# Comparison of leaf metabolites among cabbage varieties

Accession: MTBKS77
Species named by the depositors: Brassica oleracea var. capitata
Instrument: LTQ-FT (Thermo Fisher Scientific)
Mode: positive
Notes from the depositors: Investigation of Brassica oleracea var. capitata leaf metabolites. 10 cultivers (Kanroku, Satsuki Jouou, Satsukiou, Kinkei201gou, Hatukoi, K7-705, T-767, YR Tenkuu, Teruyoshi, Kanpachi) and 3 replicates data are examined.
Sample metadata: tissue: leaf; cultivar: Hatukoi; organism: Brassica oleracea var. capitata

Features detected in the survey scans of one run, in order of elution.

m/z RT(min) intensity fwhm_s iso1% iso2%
948.313 25.59 6.2e4 13 41 -
737.228 25.59 4.0e4 18 - -
811.401 25.59 2.8e4 27 - -
812.420 25.59 1.3e4 66 - -
324.207 25.59 9.7e3 29 - -
459.306 25.64 3.3e4 9 - -
1118.764 25.64 1.2e4 21 - -
267.236 25.64 9.3e3 51 - -
381.035 25.67 2.8e4 14 - -
470.356 25.67 2.0e4 9 - -
308.000 25.67 1.5e4 20 - -
198.185 25.70 8.7e3 12 - -
223.510 25.73 1.0e4 31 - -
702.507 25.73 7.7e3 14 - -
834.522 25.76 9.3e3 60 - -
308.000 25.80 1.6e4 25 - -
539.617 25.80 9.7e3 16 - -
834.407 25.88 1.1e4 38 67 -
611.265 25.88 7.7e3 12 - -
378.039 25.91 4.4e4 25 - -
381.035 25.91 2.8e4 11 - -
612.289 25.91 9.8e3 65 - -
377.046 25.91 8.3e3 45 - -
609.234 25.91 8.1e3 45 - -
541.280 25.94 1.7e4 14 - -
224.185 25.97 2.0e4 14 - -
810.954 26.00 1.0e4 51 - -
142.097 26.00 8.1e3 22 - -
266.232 26.03 5.3e4 332 - -
249.206 26.03 1.9e4 18 - -
198.185 26.03 1.2e4 15 - -
1119.767 26.03 7.8e3 23 - -
382.029 26.12 1.8e4 13 - -
709.480 26.12 1.1e4 27 - -
199.029 26.15 1.4e4 29 - -
378.040 26.18 4.3e4 13 - -
381.035 26.18 3.4e4 16 - -
308.000 26.18 1.4e4 34 - -
843.455 26.21 1.0e4 23 - -
833.499 26.21 9.1e3 22 - -
309.997 26.25 1.3e4 63 - -
235.173 26.25 8.7e3 143 - -
223.510 26.25 7.8e3 22 - -
236.184 26.28 6.1e4 15 - -
381.035 26.28 2.5e4 11 - -
540.927 26.28 7.7e3 49 - -
685.479 26.31 1.3e4 9 - -
223.513 26.31 8.5e3 35 - -
249.206 26.39 2.1e4 36 - -
294.263 26.39 7.7e3 44 - -
391.284 26.42 7.8e3 65 - -
378.039 26.46 4.5e4 38 14 -
224.185 26.49 4.7e4 13 - -
224.182 26.49 7.8e3 18 - -
381.035 26.52 2.9e4 32 - -
819.415 26.52 9.4e3 43 - -
811.902 26.61 2.0e4 17 - -
545.944 26.61 1.0e4 11 - -
810.436 26.64 1.7e4 429 52 -
198.185 26.64 1.2e4 15 - -
818.398 26.64 8.9e3 26 - -
380.038 26.67 1.4e4 26 - -
978.322 26.70 3.9e4 11 - -
493.117 26.70 1.6e4 63 - -
612.208 26.73 2.5e4 52 - -
308.000 26.73 1.6e4 32 - -
199.029 26.73 1.2e4 52 - -
382.029 26.78 2.7e4 65 - -
495.114 26.78 1.7e4 43 - -
469.353 26.82 6.1e4 97 - -
850.544 26.82 1.2e4 50 - -
726.506 26.86 9.2e3 43 - -
142.097 26.90 1.3e4 55 - -
540.603 26.90 8.5e3 14 - -
640.286 26.90 8.5e3 61 - -
609.269 26.93 5.6e4 1163 - -
810.874 26.93 4.2e4 1075 - -
707.218 26.96 2.5e4 8 - -
811.376 26.96 2.0e4 206 - -
726.327 26.96 8.5e3 72 - -
540.593 26.99 1.2e4 34 - -
610.260 27.02 2.6e4 1279 - -
610.274 27.02 1.9e4 61 24 -
142.097 27.02 1.1e4 11 - -
811.877 27.02 8.2e3 99 - -
376.042 27.14 4.4e4 113 - -
224.185 27.17 1.6e4 8 - -
142.097 27.20 1.4e4 13 - -
266.232 27.23 5.1e4 218 - -
249.206 27.23 1.9e4 43 - -
1147.756 27.23 1.3e4 57 - -
843.454 27.23 1.1e4 34 - -
380.038 27.30 1.3e4 19 - -
223.514 27.30 1.1e4 14 - -
382.029 27.35 2.5e4 32 - -
1495.804 27.35 1.7e4 99 - -
308.000 27.35 1.6e4 38 - -
309.997 27.35 1.3e4 74 - -
818.396 27.35 8.5e3 29 - -
1121.731 27.38 1.5e4 159 - -
1126.685 27.38 8.2e3 23 - -
224.185 27.44 2.0e4 27 - -
142.097 27.44 9.8e3 13 - -
381.035 27.56 3.1e4 21 - -
379.043 27.59 1.1e4 11 - -
834.407 27.63 1.2e4 13 - -
726.325 27.63 8.8e3 37 - -
810.955 27.63 7.9e3 74 - -
834.521 27.66 1.4e4 33 - -
469.353 27.69 5.8e4 55 - -
819.415 27.69 1.1e4 25 - -
378.039 27.72 5.0e4 95 - -
811.402 27.72 3.4e4 27 - -
811.901 27.72 1.1e4 78 - -
223.512 27.72 1.0e4 12 - -
608.267 27.72 9.3e3 14 - -
309.997 27.77 1.6e4 31 - -
1104.705 27.77 1.1e4 12 - -
610.273 27.83 1.9e4 34 - -
249.206 27.83 1.7e4 15 - -
626.278 27.83 1.1e4 13 - -
810.372 27.87 4.7e4 1080 - -
376.042 27.90 4.6e4 106 - -
391.284 27.90 7.9e3 37 - -
1118.764 27.93 9.1e3 29 - -
267.236 27.93 8.4e3 15 - -
811.440 27.96 8.9e3 42 - -
559.341 27.96 8.5e3 13 - -
236.184 28.05 6.1e4 9 - -
541.281 28.08 3.0e4 75 - -
308.000 28.08 2.0e4 37 - -
249.206 28.11 1.9e4 10 - -
198.185 28.11 1.3e4 38 - -
540.603 28.11 1.2e4 21 - -
850.544 28.11 1.1e4 35 - -
611.213 28.11 8.0e3 17 - -
309.997 28.14 1.1e4 9 - -
380.037 28.18 1.8e4 17 - -
142.097 28.18 1.2e4 20 - -
711.495 28.18 1.1e4 85 - -
382.029 28.22 2.7e4 17 - -
551.853 28.22 1.7e4 59 - -
249.206 28.22 1.6e4 22 - -
199.029 28.22 1.4e4 110 - -
541.273 28.26 8.5e3 17 - -
834.521 28.26 8.1e3 26 - -
381.035 28.29 3.3e4 55 - -
241.074 28.32 1.3e4 59 - -
810.954 28.36 9.3e3 29 - -
198.185 28.39 1.1e4 31 - -
540.927 28.39 8.3e3 113 - -
551.351 28.42 2.9e4 23 - -
1102.621 28.47 1.2e4 86 - -
726.325 28.47 8.6e3 51 - -
812.418 28.50 1.1e4 33 - -
309.997 28.57 1.4e4 31 - -
1124.600 28.57 9.6e3 88 - -
1104.704 28.57 7.6e3 15 - -
610.274 28.60 1.7e4 15 - -
249.206 28.60 1.5e4 24 - -
640.286 28.60 9.7e3 102 - -
391.284 28.60 9.0e3 22 - -
142.097 28.60 8.6e3 26 - -
819.414 28.63 9.9e3 38 - -
380.039 28.68 1.4e4 22 - -
469.361 28.68 7.6e3 26 - -
382.029 28.72 2.4e4 38 - -
850.544 28.72 1.1e4 25 - -
1147.757 28.72 9.8e3 77 - -
545.943 28.72 9.7e3 29 - -
469.353 28.75 6.2e4 26 - -
308.000 28.75 1.7e4 25 - -
1118.764 28.75 1.2e4 22 - -
324.207 28.75 1.0e4 18 - -
608.267 28.75 8.0e3 13 - -
241.074 28.78 1.1e4 22 - -
1141.656 28.78 1.0e4 36 - -
843.454 28.81 1.1e4 24 - -
381.035 28.85 3.1e4 18 - -
142.097 28.85 1.2e4 22 - -
249.206 28.90 1.9e4 34 - -
811.877 28.90 8.5e3 30 - -
198.185 28.93 1.3e4 56 - -
469.339 28.93 1.1e4 100 - -
239.212 28.93 9.9e3 17 - -
626.278 28.96 7.6e3 34 - -
224.185 28.99 1.8e4 42 - -
811.902 28.99 1.2e4 68 - -
199.029 29.03 1.2e4 13 - -
223.505 29.03 9.3e3 41 - -
818.397 29.03 7.6e3 32 - -
382.029 29.06 2.2e4 13 - -
610.273 29.06 2.1e4 19 - -
241.074 29.06 1.3e4 19 - -
224.185 29.11 2.2e4 13 - -
1124.601 29.11 8.7e3 40 - -
381.035 29.14 3.7e4 17 - -
1123.718 29.17 1.0e4 66 - -
726.507 29.17 8.9e3 61 - -
1104.705 29.17 7.8e3 26 - -
